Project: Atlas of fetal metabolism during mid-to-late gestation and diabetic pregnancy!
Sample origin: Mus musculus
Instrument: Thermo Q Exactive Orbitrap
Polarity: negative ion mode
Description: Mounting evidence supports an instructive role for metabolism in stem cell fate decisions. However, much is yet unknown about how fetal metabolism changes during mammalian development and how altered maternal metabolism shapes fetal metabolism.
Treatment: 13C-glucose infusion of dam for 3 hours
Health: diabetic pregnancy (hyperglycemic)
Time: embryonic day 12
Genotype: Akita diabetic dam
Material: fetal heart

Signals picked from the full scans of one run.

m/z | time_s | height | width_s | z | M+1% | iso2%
268.102 | 374 | 5.2e4 | 16 | - | - | -
295.083 | 374 | 5.1e4 | 22 | - | - | -
170.100 | 374 | 4.8e4 | 41 | - | - | -
500.296 | 374 | 4.8e4 | 16 | - | - | -
201.087 | 374 | 4.3e4 | 22 | - | - | -
524.257 | 374 | 4.2e4 | 16 | - | - | -
290.087 | 374 | 3.3e4 | 32 | - | - | -
120.079 | 374 | 2.9e4 | 13 | - | - | -
154.013 | 374 | 2.8e4 | 28 | - | - | -
86.023 | 374 | 2.8e4 | 47 | - | - | -
180.534 | 374 | 2.7e4 | 25 | - | - | -
114.018 | 374 | 2.5e4 | 51 | - | - | -
193.071 | 374 | 2.3e4 | 25 | - | - | -
522.278 | 374 | 1.9e4 | 13 | - | - | -
198.076 | 374 | 1.8e4 | 22 | - | - | -
155.034 | 374 | 1.7e4 | 22 | - | - | -
281.160 | 374 | 1.4e4 | 48 | - | - | -
262.129 | 378 | 2.6e5 | 22 | 1 | 13 | -
348.086 | 378 | 1.2e5 | 22 | - | - | -
146.081 | 378 | 8.0e4 | 32 | - | - | -
205.071 | 378 | 7.0e4 | 25 | - | - | -
167.012 | 378 | 6.2e4 | 22 | - | - | -
145.060 | 378 | 5.1e4 | 28 | - | - | -
206.102 | 378 | 4.5e4 | 25 | - | - | -
204.087 | 378 | 4.4e4 | 32 | - | - | -
199.108 | 378 | 4.2e4 | 19 | - | - | -
323.098 | 378 | 4.0e4 | 25 | - | - | -
135.018 | 378 | 4.0e4 | 29 | - | - | -
176.055 | 378 | 3.9e4 | 25 | - | - | -
307.119 | 378 | 3.7e4 | 22 | - | - | -
171.999 | 378 | 3.7e4 | 22 | - | - | -
101.034 | 378 | 2.8e4 | 19 | - | - | -
339.109 | 378 | 2.6e4 | 13 | - | - | -
200.980 | 378 | 2.3e4 | 22 | - | - | -
169.049 | 378 | 2.1e4 | 29 | - | - | -
241.093 | 378 | 2.1e4 | 13 | - | - | -
334.080 | 378 | 2.1e4 | 16 | - | - | -
160.948 | 378 | 2.1e4 | 38 | - | - | -
488.263 | 378 | 2.1e4 | 13 | - | - | -
222.086 | 378 | 2.1e4 | 19 | - | - | -
232.093 | 378 | 2.0e4 | 16 | - | - | -
372.143 | 378 | 1.8e4 | 13 | - | - | -
231.087 | 378 | 1.8e4 | 38 | - | - | -
99.044 | 381 | 2.4e5 | 25 | - | - | -
73.028 | 381 | 2.1e5 | 29 | - | - | -
141.015 | 381 | 2.0e5 | 29 | - | - | -
308.115 | 381 | 1.8e5 | 22 | 1 | 13 | -
327.159 | 381 | 1.8e5 | 29 | 1 | 12 | -
185.005 | 381 | 1.4e5 | 32 | - | - | -
225.037 | 381 | 1.2e5 | 25 | - | - | -
383.202 | 381 | 1.2e5 | 22 | - | - | -
203.103 | 381 | 1.2e5 | 25 | - | - | -
160.096 | 381 | 1.1e5 | 25 | - | - | -
544.307 | 381 | 8.9e4 | 19 | 1 | 24 | -
381.223 | 381 | 7.7e4 | 22 | - | - | -
83.012 | 381 | 6.7e4 | 29 | - | - | -
135.070 | 381 | 6.2e4 | 16 | - | - | -
542.328 | 381 | 6.1e4 | 19 | - | - | -
178.107 | 381 | 5.9e4 | 22 | - | - | -
360.129 | 381 | 5.3e4 | 16 | - | - | -
344.132 | 381 | 3.9e4 | 19 | - | - | -
304.101 | 381 | 3.9e4 | 35 | - | - | -
159.040 | 381 | 3.7e4 | 22 | - | - | -
135.039 | 381 | 3.6e4 | 22 | - | - | -
183.030 | 381 | 3.6e4 | 41 | - | - | -
260.149 | 381 | 3.5e4 | 19 | - | - | -
97.026 | 381 | 3.4e4 | 29 | - | - | -
135.049 | 381 | 3.2e4 | 35 | - | - | -
365.192 | 381 | 3.2e4 | 16 | - | - | -
411.094 | 381 | 3.0e4 | 25 | - | - | -
132.065 | 381 | 2.9e4 | 32 | - | - | -
182.980 | 381 | 2.7e4 | 19 | - | - | -
314.135 | 381 | 2.5e4 | 13 | - | - | -
130.013 | 381 | 2.1e4 | 19 | - | - | -
144.102 | 381 | 2.0e4 | 22 | - | - | -
258.074 | 381 | 1.6e4 | 13 | - | - | -
236.173 | 381 | 1.6e4 | 22 | - | - | -
240.143 | 381 | 1.2e4 | 16 | - | - | -
353.156 | 384 | 1.7e5 | 16 | - | - | -
344.101 | 384 | 1.4e5 | 13 | - | - | -
182.935 | 384 | 1.1e5 | 113 | - | - | -
203.091 | 384 | 9.0e4 | 26 | - | - | -
349.161 | 384 | 8.1e4 | 19 | - | - | -
236.077 | 384 | 7.7e4 | 22 | - | - | -
283.029 | 384 | 7.1e4 | 26 | - | - | -
290.067 | 384 | 5.1e4 | 35 | - | - | -
224.055 | 384 | 3.7e4 | 26 | - | - | -
410.177 | 384 | 3.4e4 | 16 | - | - | -
342.119 | 384 | 3.3e4 | 32 | - | - | -
174.991 | 384 | 3.0e4 | 22 | - | - | -
94.991 | 384 | 3.0e4 | 60 | - | - | -
334.197 | 384 | 2.9e4 | 13 | - | - | -
401.122 | 384 | 2.9e4 | 13 | - | - | -
139.036 | 384 | 2.8e4 | 25 | - | - | -
94.969 | 384 | 2.7e4 | 213 | - | - | -
350.121 | 384 | 2.5e4 | 13 | - | - | -
118.040 | 384 | 2.3e4 | 19 | - | - | -
282.033 | 384 | 2.0e4 | 16 | - | - | -
340.160 | 384 | 1.8e4 | 12 | - | - | -
184.968 | 384 | 1.7e4 | 19 | - | - | -
